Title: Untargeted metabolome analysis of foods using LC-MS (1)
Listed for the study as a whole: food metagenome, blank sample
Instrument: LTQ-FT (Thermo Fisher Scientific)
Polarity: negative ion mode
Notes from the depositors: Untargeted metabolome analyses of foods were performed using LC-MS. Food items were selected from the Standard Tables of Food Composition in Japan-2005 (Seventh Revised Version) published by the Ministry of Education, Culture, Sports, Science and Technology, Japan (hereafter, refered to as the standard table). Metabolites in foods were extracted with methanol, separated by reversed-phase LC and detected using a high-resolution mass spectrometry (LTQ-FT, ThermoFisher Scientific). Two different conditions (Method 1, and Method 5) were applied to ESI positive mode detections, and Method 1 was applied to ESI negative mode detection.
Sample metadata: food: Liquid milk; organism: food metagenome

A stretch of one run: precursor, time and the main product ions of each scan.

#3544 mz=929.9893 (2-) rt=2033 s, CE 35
mass_to_charge = [842.7917,886.0372,886.6949,899.5314,908.3286,909.2268];
height = [4,6,7,24,100,16];

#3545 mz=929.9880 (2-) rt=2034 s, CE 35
mass_to_charge = [877.2095,886.1959,899.3287,900.1638,908.0158,908.6236,909.5296,912.8532];
height = [5,26,19,6,100,66,5,5];

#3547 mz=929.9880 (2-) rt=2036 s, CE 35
mass_to_charge = [842.7210,886.3380,899.4534,908.0728,908.6855];
height = [4,22,24,100,75];

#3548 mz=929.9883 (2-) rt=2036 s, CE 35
mass_to_charge = [885.9722,886.6308,899.4158,908.1393];
height = [9,5,20,100];

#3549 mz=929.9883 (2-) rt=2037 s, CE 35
mass_to_charge = [886.2913,887.0867,899.4340,900.2047,908.0004,908.7944];
height = [11,9,13,14,46,100];

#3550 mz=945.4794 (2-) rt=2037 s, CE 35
mass_to_charge = [697.5445,738.4831,756.5787,757.3312,907.0959,913.2371,915.6683,918.7291,921.7487,922.6206,927.8129,930.9203,1116.5061,1117.5699];
height = [5,10,10,6,4,6,13,5,48,6,100,9,20,11];

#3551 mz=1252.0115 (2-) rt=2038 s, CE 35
mass_to_charge = [836.3317,987.7108,1018.9580,1029.7114,1031.8678,1055.8451,1070.5272,1081.8422,1129.2729,1130.9019,1163.0696,1163.6874,1172.3936,1179.1172,1181.0856,1188.0603,1194.0856,1203.0475,1208.1099,1228.3015,1230.0322,1234.3163,1374.4744,1464.4510,1850.4757,1912.8781,1914.8757];
height = [4,9,5,10,11,24,5,6,4,31,16,18,26,11,17,4,45,100,5,11,33,15,6,5,4,4,4];

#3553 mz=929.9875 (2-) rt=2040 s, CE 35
mass_to_charge = [886.2213,899.3884,908.2053];
height = [13,15,100];

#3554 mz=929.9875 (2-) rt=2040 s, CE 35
mass_to_charge = [886.4000,899.3585,900.2260,908.3036,909.1786];
height = [14,16,8,100,6];

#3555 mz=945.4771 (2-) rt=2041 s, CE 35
mass_to_charge = [738.5345,756.5090,757.5024,849.5049,858.7973,912.5590,915.8134,918.9868,921.7971,924.9156,927.8035,928.7714,931.0602,1116.5455,1117.5034];
height = [7,10,6,8,15,9,19,5,53,5,100,8,13,21,10];

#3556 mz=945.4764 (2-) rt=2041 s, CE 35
mass_to_charge = [738.4675,746.2412,756.4630,763.3380,849.4627,858.6015,867.7482,912.5675,915.8545,918.9557,921.5616,922.2635,927.7123,930.8563,1098.5524,1116.5977,1117.6509];
height = [7,4,13,8,5,11,9,13,5,5,37,9,100,9,6,19,5];

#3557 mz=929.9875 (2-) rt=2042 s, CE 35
mass_to_charge = [886.4517,899.4043,900.1776,908.3384,909.1669];
height = [11,13,10,100,25];

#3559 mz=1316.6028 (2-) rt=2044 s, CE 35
mass_to_charge = [784.5814,1206.4816,1214.9368,1223.6543,1237.1437,1245.6290,1246.2419,1258.8904,1259.6289,1264.2329,1267.7377,1272.6929,1273.4058,1277.5752,1286.0000,1294.6196,1295.2546,1298.9436,1299.7471];
height = [9,5,10,22,12,45,23,12,8,6,45,26,5,4,35,100,23,7,6];

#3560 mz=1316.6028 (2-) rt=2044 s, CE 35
mass_to_charge = [784.2921,904.1685,1206.8108,1208.8662,1223.5840,1235.0198,1237.1648,1245.6998,1258.4355,1267.6091,1272.6377,1285.4963,1286.2170,1294.6689,1299.6848,1359.5338,1706.7954];
height = [11,4,6,6,16,6,14,41,7,30,4,6,20,100,6,5,6];

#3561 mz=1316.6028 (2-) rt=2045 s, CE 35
mass_to_charge = [784.3686,785.5267,1215.5125,1224.1038,1229.7023,1237.4465,1246.2156,1259.6285,1268.1836,1273.0437,1274.1125,1286.4667,1295.0454,1295.7676,1300.2793,1707.7460];
height = [7,4,5,18,5,14,55,4,36,20,4,39,100,13,7,5];

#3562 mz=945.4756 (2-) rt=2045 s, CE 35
mass_to_charge = [697.5234,738.4100,756.4513,763.2995,772.0162,843.5063,853.0048,858.7195,912.6595,914.1171,915.3710,916.0909,921.8694,924.7944,926.2075,927.7041,928.7783,930.4116,931.1909,1116.5518,1117.6526,1158.6864];
height = [7,4,13,7,5,5,6,4,12,8,8,6,39,16,4,100,5,7,4,17,8,4];

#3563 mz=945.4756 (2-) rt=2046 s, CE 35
mass_to_charge = [697.5519,708.7418,726.3920,738.3724,756.5505,772.0745,858.7218,906.9469,912.8517,915.9797,921.8050,922.6264,927.7753,928.6339,930.5568,931.3339,1116.5046,1117.5067,1133.7823,1175.8477,1176.6273];
height = [6,4,4,6,12,7,13,6,7,12,40,10,100,15,6,9,28,11,6,8,9];

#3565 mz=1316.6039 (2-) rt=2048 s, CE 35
mass_to_charge = [784.4077,1214.7666,1223.7543,1237.3068,1245.6001,1246.3362,1259.2196,1267.8365,1272.6659,1277.4575,1286.0430,1286.7139,1294.6333,1295.2490,1299.3879];
height = [8,7,28,23,58,12,9,32,16,6,37,10,100,40,7];

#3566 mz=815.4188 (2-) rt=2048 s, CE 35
mass_to_charge = [635.4243,699.7363,784.7139,785.5701,793.7271,794.5718,797.3716,798.3892,806.8438];
height = [8,16,28,6,100,4,5,5,8];

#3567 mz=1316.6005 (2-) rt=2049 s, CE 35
mass_to_charge = [767.5684,784.3083,928.4285,1125.8701,1137.6052,1197.7281,1215.2183,1223.7036,1236.9181,1245.6781,1250.0175,1250.8772,1263.9355,1267.6851,1272.5472,1276.8452,1277.6445,1285.9473,1290.1865,1294.6953,1295.5062,1732.6516];
height = [4,15,4,16,4,7,15,5,11,100,12,8,21,26,11,8,12,33,5,78,6,5];

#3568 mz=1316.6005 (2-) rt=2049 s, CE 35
mass_to_charge = [784.5155,1215.4589,1223.8643,1237.0272,1237.9410,1245.9951,1255.8590,1259.3735,1268.0912,1268.7668,1272.9358,1286.3390,1294.9392,1295.6227];
height = [6,7,14,14,8,49,4,6,38,4,22,34,100,12];

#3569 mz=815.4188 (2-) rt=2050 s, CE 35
mass_to_charge = [699.4554,700.1142,784.3909,785.2484,786.1291,793.7141,794.5656,806.7482,1141.6395];
height = [8,10,13,26,7,100,17,7,5];

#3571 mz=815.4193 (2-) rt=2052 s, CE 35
mass_to_charge = [635.3257,699.5815,784.8219,785.6266,793.7490,797.6266,798.5255];
height = [5,12,23,8,100,7,8];

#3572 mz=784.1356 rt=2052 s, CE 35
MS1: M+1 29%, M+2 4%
mass_to_charge = [346.1505,437.2390,775.4123];
height = [46,100,4];

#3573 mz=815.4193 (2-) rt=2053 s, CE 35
mass_to_charge = [699.7429,784.8792,785.6552,793.7471,794.5711,797.7889,798.5739,806.7534];
height = [9,13,11,100,13,4,6,5];

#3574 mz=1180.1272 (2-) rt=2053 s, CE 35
mass_to_charge = [479.4244,624.5488,625.5586,642.2544,677.5807,739.4802,969.6091,980.7223,988.7614,997.6067,1026.3586,1038.6509,1039.4946,1048.0408,1048.6567,1062.5093,1079.7087,1080.3568,1102.1093,1102.8423,1136.1516,1150.3868,1159.1820,1159.8990,1162.3501,1163.3749,1165.4709,1262.7700,1263.6978,1280.8221,1621.2848,1717.7429,1718.9475,1719.9407,1864.6859,1991.5265];
height = [6,73,8,12,16,6,7,9,18,9,9,14,9,33,7,8,44,8,50,47,6,36,69,20,24,11,7,20,7,6,14,100,71,19,10,50];

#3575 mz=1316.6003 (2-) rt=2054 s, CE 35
mass_to_charge = [1223.9913,1236.9091,1245.5590,1246.3015,1267.5829,1272.6707,1277.7661,1286.0648,1294.6287,1295.2771,1298.9336];
height = [19,11,35,10,7,6,9,39,100,23,4];

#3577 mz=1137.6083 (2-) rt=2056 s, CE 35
mass_to_charge = [1107.9639,1113.9497,1122.9023,1977.9305];
height = [13,8,33,100];

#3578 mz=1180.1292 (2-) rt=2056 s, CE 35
mass_to_charge = [491.4482,624.4528,642.4253,722.5576,739.4312,740.6508,870.1165,923.5577,954.7546,980.6853,1012.7285,1037.5134,1047.4995,1048.1396,1079.6870,1080.6504,1093.1096,1093.8997,1102.1580,1102.7690,1150.5331,1151.8333,1159.6644,1160.2858,1162.1497,1163.2031,1262.5731,1263.6466,1377.7432,1453.9275,1494.1432,1620.9672,1717.9060,1718.8958,1720.0394,1865.0867];
height = [23,74,10,16,14,9,13,13,8,8,13,9,15,24,84,20,8,14,37,77,63,8,73,19,25,68,38,21,8,28,9,38,100,79,8,21];

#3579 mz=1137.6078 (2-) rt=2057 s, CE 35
mass_to_charge = [680.9204,893.6581,908.5134,972.5874,981.4111,1011.3210,1092.6184,1098.9050,1104.5918,1107.6575,1108.2676,1113.6915,1114.3154,1119.6305,1122.5853,1123.3929,1263.6003,1360.7891,1557.8295];
height = [5,8,14,13,9,8,4,6,6,50,5,20,6,4,100,9,19,12,12];

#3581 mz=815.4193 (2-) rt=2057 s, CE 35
mass_to_charge = [613.0585,691.1294,699.8127,720.4952,742.8145,784.3522,785.2388,788.5280,793.7586,797.8522];
height = [5,10,20,6,5,9,12,8,100,5];

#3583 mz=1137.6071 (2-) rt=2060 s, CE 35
mass_to_charge = [1011.4109,1098.8916,1107.9387,1113.9729,1116.9470,1119.8770,1122.8629,1263.8181,1264.7719,1361.0402,1947.2950];
height = [6,6,32,32,5,7,100,13,7,5,6];

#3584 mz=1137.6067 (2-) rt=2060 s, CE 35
mass_to_charge = [782.2831,963.5549,1087.0013,1092.7041,1098.7937,1107.7345,1113.6464,1114.4700,1119.8917,1122.6329,1263.6729,1264.3138,1360.7675,1489.1943,1557.7939,1593.0366];
height = [5,7,9,7,11,33,42,5,17,100,10,5,9,5,11,8];

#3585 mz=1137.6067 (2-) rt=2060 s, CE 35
mass_to_charge = [1011.3560,1092.8562,1098.7974,1107.9130,1108.7089,1113.9304,1114.7394,1116.9875,1119.9702,1122.9554,1123.6636,1263.9495,1264.8407,1360.9293,1361.7299];
height = [4,4,7,22,10,24,13,6,8,100,33,8,5,5,4];

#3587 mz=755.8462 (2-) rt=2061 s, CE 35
mass_to_charge = [638.4178,703.6096,716.1683,725.1371,731.6164,733.6406,734.2449,737.7689,747.0382];
height = [4,7,5,100,5,7,31,16,34];

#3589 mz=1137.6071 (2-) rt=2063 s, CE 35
mass_to_charge = [778.8646,884.6300,908.8669,993.4661,1012.6597,1092.9229,1098.8282,1102.0327,1107.9182,1113.9822,1116.7904,1117.4917,1119.7812,1120.5166,1122.5509,1123.2109,1124.2991,1263.7554,1264.7672,1360.9427,1557.9004,1558.8843,1594.0303,1943.3298];
height = [5,5,7,5,5,6,11,7,44,55,9,6,7,7,100,93,4,22,4,13,6,5,5,90];

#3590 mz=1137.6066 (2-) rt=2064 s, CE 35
mass_to_charge = [878.6254,906.8003,908.6718,970.4293,1011.3367,1055.2742,1092.7810,1098.7280,1107.7749,1113.8042,1119.3862,1120.3115,1122.6143,1123.3064,1263.3562,1263.9762,1360.8728,1557.6965];
height = [4,8,12,5,7,6,11,12,27,28,8,5,100,11,7,8,6,7];

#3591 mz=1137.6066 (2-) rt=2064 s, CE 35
mass_to_charge = [908.8651,1011.5353,1099.0168,1108.2017,1113.6499,1114.4772,1119.7489,1120.4857,1122.9050,1123.7070,1263.8247,1264.7384,1558.5037];
height = [14,6,10,48,17,21,6,10,100,35,14,7,9];

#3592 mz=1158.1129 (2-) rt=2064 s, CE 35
mass_to_charge = [863.5221,897.1888,1043.6007,1113.8956,1118.0392,1127.1177,1127.8024,1132.4932,1134.8132,1136.1821,1137.1515,1143.3113,1341.5227,1454.6083,1597.8320];
height = [6,5,4,11,6,17,33,4,12,100,6,13,6,4,12];

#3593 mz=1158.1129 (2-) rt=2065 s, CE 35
mass_to_charge = [927.4999,1119.0743,1127.5229,1128.3516,1136.3973,1137.4518,1140.5101,1244.8369];
height = [6,5,31,10,100,10,13,5];
